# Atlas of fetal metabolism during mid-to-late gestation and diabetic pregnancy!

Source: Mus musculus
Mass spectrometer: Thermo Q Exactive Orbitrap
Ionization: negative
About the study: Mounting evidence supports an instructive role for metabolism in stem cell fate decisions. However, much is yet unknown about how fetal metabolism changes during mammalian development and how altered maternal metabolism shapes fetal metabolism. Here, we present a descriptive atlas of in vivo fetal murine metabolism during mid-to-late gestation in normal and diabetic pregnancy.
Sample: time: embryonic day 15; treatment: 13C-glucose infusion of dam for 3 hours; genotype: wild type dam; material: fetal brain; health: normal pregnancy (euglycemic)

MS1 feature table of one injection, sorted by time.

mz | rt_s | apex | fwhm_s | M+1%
188.051 | 257 | 1.7e5 | 26 | -
404.130 | 257 | 1.4e5 | 32 | 24
71.012 | 257 | 1.3e5 | 71 | -
91.052 | 257 | 1.1e5 | 32 | -
233.083 | 257 | 8.5e4 | 26 | -
115.019 | 257 | 8.2e4 | 29 | -
341.079 | 257 | 6.0e4 | 29 | -
184.967 | 257 | 5.6e4 | 153 | -
328.044 | 257 | 4.6e4 | 35 | -
99.007 | 257 | 4.2e4 | 71 | -
437.066 | 257 | 3.8e4 | 22 | -
133.030 | 257 | 3.8e4 | 35 | -
236.093 | 257 | 3.4e4 | 26 | -
118.029 | 257 | 2.8e4 | 22 | -
211.008 | 257 | 2.4e4 | 29 | -
324.074 | 257 | 2.2e4 | 26 | -
110.023 | 257 | 2.1e4 | 260 | -
90.003 | 260 | 2.3e5 | 22 | -
92.046 | 260 | 1.3e5 | 23 | -
90.029 | 260 | 1.2e5 | 29 | -
157.012 | 260 | 1.1e5 | 26 | -
192.065 | 260 | 8.5e4 | 29 | -
435.088 | 260 | 8.3e4 | 39 | -
287.989 | 260 | 6.8e4 | 29 | -
346.118 | 260 | 5.3e4 | 29 | -
174.039 | 260 | 4.5e4 | 42 | -
90.030 | 260 | 3.9e4 | 35 | -
281.035 | 260 | 3.8e4 | 35 | -
242.103 | 260 | 3.2e4 | 154 | -
188.060 | 260 | 2.8e4 | 26 | -
197.004 | 260 | 2.7e4 | 16 | -
235.081 | 260 | 2.6e4 | 22 | -
300.110 | 260 | 2.5e4 | 13 | -
290.999 | 260 | 2.5e4 | 20 | -
172.060 | 260 | 2.1e4 | 70 | -
270.975 | 263 | 1.3e5 | 29 | -
291.995 | 263 | 1.2e5 | 23 | -
223.038 | 263 | 1.1e5 | 29 | -
182.898 | 263 | 1.1e5 | 54 | -
279.038 | 263 | 1.1e5 | 32 | -
92.037 | 263 | 1.0e5 | 35 | -
217.034 | 263 | 9.8e4 | 32 | -
92.038 | 263 | 8.9e4 | 26 | -
149.054 | 263 | 7.2e4 | 32 | -
338.036 | 263 | 6.6e4 | 42 | -
379.100 | 263 | 5.9e4 | 20 | -
244.065 | 263 | 5.7e4 | 42 | -
154.946 | 263 | 4.6e4 | 39 | -
273.985 | 263 | 4.6e4 | 29 | -
145.013 | 263 | 4.6e4 | 35 | -
219.041 | 263 | 4.1e4 | 20 | -
278.069 | 263 | 3.9e4 | 26 | -
366.962 | 263 | 3.6e4 | 16 | -
269.978 | 263 | 3.4e4 | 29 | -
182.974 | 263 | 3.1e4 | 208 | -
164.034 | 263 | 3.1e4 | 61 | -
260.129 | 263 | 2.1e4 | 160 | -
330.130 | 263 | 2.0e4 | 23 | -
186.973 | 263 | 2.0e4 | 16 | -
136.027 | 263 | 1.8e4 | 26 | -
226.082 | 266 | 2.0e5 | 26 | 15
222.015 | 266 | 1.1e5 | 26 | -
413.167 | 266 | 9.5e4 | 29 | -
182.970 | 266 | 7.8e4 | 67 | -
229.093 | 266 | 5.8e4 | 29 | -
304.052 | 266 | 5.5e4 | 20 | -
227.031 | 266 | 5.2e4 | 23 | -
174.076 | 266 | 4.3e4 | 38 | -
291.088 | 266 | 4.0e4 | 16 | -
461.151 | 266 | 3.2e4 | 16 | -
230.114 | 266 | 2.9e4 | 26 | -
182.930 | 266 | 2.8e4 | 41 | -
244.118 | 266 | 2.4e4 | 54 | -
386.181 | 266 | 1.9e4 | 54 | -
374.156 | 270 | 1.6e5 | 20 | 23
130.125 | 270 | 1.2e5 | 32 | -
130.101 | 270 | 8.9e4 | 17 | -
223.018 | 270 | 7.9e4 | 32 | -
130.091 | 270 | 7.8e4 | 35 | -
451.146 | 270 | 7.4e4 | 16 | -
130.080 | 270 | 7.0e4 | 17 | -
481.192 | 270 | 4.8e4 | 35 | -
387.076 | 270 | 2.7e4 | 16 | -
78.994 | 270 | 2.4e4 | 19 | -
189.076 | 270 | 2.3e4 | 19 | -
137.985 | 270 | 1.5e4 | 60 | -
90.036 | 273 | 1.4e5 | 32 | -
90.018 | 273 | 9.6e4 | 16 | -
324.165 | 273 | 4.6e4 | 22 | -
144.044 | 273 | 3.9e4 | 22 | -
305.136 | 273 | 3.6e4 | 25 | -
343.062 | 273 | 3.6e4 | 57 | -
205.090 | 273 | 3.2e4 | 25 | -
310.129 | 273 | 3.1e4 | 54 | -
298.023 | 273 | 3.1e4 | 25 | -
272.108 | 273 | 3.0e4 | 32 | -
142.995 | 273 | 2.8e4 | 41 | -
184.951 | 273 | 2.7e4 | 57 | -
166.060 | 273 | 2.6e4 | 64 | -
173.092 | 273 | 2.3e4 | 16 | -
